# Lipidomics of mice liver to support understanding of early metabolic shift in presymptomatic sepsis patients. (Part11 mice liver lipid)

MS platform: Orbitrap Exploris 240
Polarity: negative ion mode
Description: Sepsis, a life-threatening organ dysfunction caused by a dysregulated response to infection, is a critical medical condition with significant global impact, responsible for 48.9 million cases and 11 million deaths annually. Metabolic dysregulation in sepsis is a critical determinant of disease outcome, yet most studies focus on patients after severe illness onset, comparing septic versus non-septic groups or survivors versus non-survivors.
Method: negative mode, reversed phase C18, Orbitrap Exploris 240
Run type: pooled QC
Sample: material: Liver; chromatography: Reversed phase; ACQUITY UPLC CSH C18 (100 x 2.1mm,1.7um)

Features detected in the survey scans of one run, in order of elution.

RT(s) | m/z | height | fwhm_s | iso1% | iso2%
39 | 289.906 | 2.6e5 | 4 | - | -
39 | 247.963 | 2.4e5 | 3 | - | -
39 | 291.903 | 2.1e5 | 4 | - | -
39 | 253.015 | 2.0e5 | 3 | - | -
39 | 325.017 | 2.0e5 | 3 | - | -
39 | 367.900 | 1.9e5 | 4 | - | -
39 | 241.039 | 1.6e5 | 4 | - | -
40 | 291.070 | 1.1e6 | 3 | 14 | -
40 | 319.080 | 5.5e5 | 3 | 15 | -
40 | 329.085 | 2.8e5 | 3 | - | -
41 | 490.993 | 5.5e5 | 9 | 39 | 18
41 | 533.312 | 2.7e5 | 5 | 28 | -
41 | 461.019 | 1.9e5 | 8 | - | -
42 | 403.945 | 1.4e6 | 3 | 26 | 42
42 | 413.974 | 5.3e5 | 4 | 25 | 16
42 | 299.043 | 3.4e5 | 5 | - | -
42 | 267.002 | 1.8e5 | 3 | - | -
43 | 300.963 | 7.1e5 | 4 | - | -
43 | 302.961 | 5.4e5 | 4 | - | -
43 | 323.969 | 3.3e5 | 3 | - | -
44 | 288.936 | 6.3e5 | 27 | 17 | 20
44 | 298.047 | 5.5e5 | 5 | - | -
44 | 351.034 | 4.4e5 | 3 | - | -
44 | 420.250 | 3.1e5 | 3 | - | -
44 | 374.244 | 2.7e5 | 3 | - | -
44 | 508.876 | 2.3e5 | 21 | - | -
45 | 321.982 | 1.6e6 | 4 | 30 | 13
45 | 224.027 | 1.5e6 | 3 | 8 | -
45 | 225.025 | 1.1e6 | 3 | - | -
45 | 240.058 | 5.5e5 | 3 | - | -
45 | 241.056 | 5.3e5 | 3 | - | -
45 | 315.058 | 4.4e5 | 4 | - | -
45 | 339.056 | 4.0e5 | 3 | - | -
45 | 433.964 | 3.5e5 | 4 | 43 | -
45 | 423.935 | 3.5e5 | 5 | 44 | 53
45 | 338.984 | 3.2e5 | 3 | - | -
45 | 529.166 | 3.1e5 | 3 | - | -
45 | 456.991 | 2.5e5 | 3 | - | -
45 | 576.036 | 2.4e5 | 3 | - | -
45 | 203.074 | 2.3e5 | 4 | - | -
45 | 638.834 | 2.1e5 | 14 | - | -
45 | 494.245 | 2.1e5 | 5 | - | -
45 | 397.945 | 2.0e5 | 4 | - | -
45 | 373.045 | 1.9e5 | 3 | - | -
45 | 486.882 | 1.9e5 | 10 | - | -
45 | 677.222 | 1.9e5 | 2 | - | -
45 | 353.013 | 1.8e5 | 4 | - | -
45 | 400.944 | 1.6e5 | 4 | - | -
45 | 369.080 | 1.6e5 | 4 | - | -
45 | 405.011 | 1.4e6 | 4 | 23 | 16
45 | 399.035 | 7.9e5 | 5 | 27 | -
45 | 327.034 | 6.7e5 | 5 | 22 | 71
45 | 203.087 | 6.7e5 | 4 | - | -
45 | 226.007 | 6.2e5 | 3 | - | -
45 | 227.004 | 4.6e5 | 3 | - | -
45 | 608.036 | 3.5e5 | 4 | 45 | 46
45 | 434.872 | 3.5e5 | 25 | - | -
45 | 570.846 | 2.9e5 | 42 | - | -
45 | 201.071 | 2.8e5 | 4 | - | -
45 | 375.024 | 2.6e5 | 5 | 31 | -
45 | 371.958 | 2.5e5 | 5 | - | -
45 | 418.894 | 2.3e5 | 21 | - | -
45 | 579.082 | 2.3e5 | 3 | 31 | -
45 | 381.986 | 2.0e5 | 4 | - | -
45 | 530.043 | 1.9e5 | 3 | - | -
45 | 459.980 | 1.9e5 | 4 | - | -
45 | 398.038 | 1.8e5 | 4 | - | -
45 | 632.817 | 1.7e5 | 17 | - | -
45 | 441.919 | 1.7e5 | 7 | - | -
46 | 299.026 | 6.3e5 | 3 | - | -
46 | 371.041 | 4.4e5 | 5 | 35 | -
46 | 449.951 | 2.9e5 | 4 | - | -
46 | 439.923 | 2.5e5 | 3 | - | -
46 | 368.006 | 2.0e5 | 4 | - | -
46 | 377.947 | 1.7e5 | 5 | - | -
47 | 363.924 | 1.1e6 | 5 | 27 | 80
47 | 414.995 | 6.1e5 | 3 | - | -
47 | 565.012 | 2.9e5 | 5 | 52 | -
47 | 396.959 | 2.4e5 | 5 | - | -
47 | 423.016 | 2.2e5 | 5 | - | -
47 | 265.148 | 1.9e5 | 5 | - | -
47 | 444.988 | 4.5e5 | 4 | 32 | 25
47 | 367.918 | 2.2e5 | 5 | - | -
47 | 297.153 | 1.6e5 | 7 | - | -
48 | 549.090 | 7.4e5 | 3 | 50 | 25
48 | 578.043 | 5.2e5 | 3 | 52 | -
48 | 568.014 | 2.7e5 | 3 | - | -
49 | 451.016 | 1.1e6 | 3 | 28 | 17
49 | 614.020 | 8.2e5 | 3 | - | -
49 | 415.086 | 7.6e5 | 3 | 20 | -
49 | 624.049 | 6.3e5 | 2 | 49 | -
49 | 285.065 | 5.0e5 | 3 | - | -
49 | 616.018 | 4.2e5 | 2 | - | -
49 | 417.046 | 3.9e5 | 3 | - | -
49 | 399.901 | 3.4e5 | 3 | 20 | 108
49 | 469.022 | 2.5e5 | 3 | - | -
49 | 283.066 | 2.2e5 | 3 | - | -
49 | 421.955 | 2.1e5 | 4 | - | -
49 | 445.041 | 2.0e5 | 3 | - | -
49 | 371.066 | 7.9e5 | 5 | 24 | 22
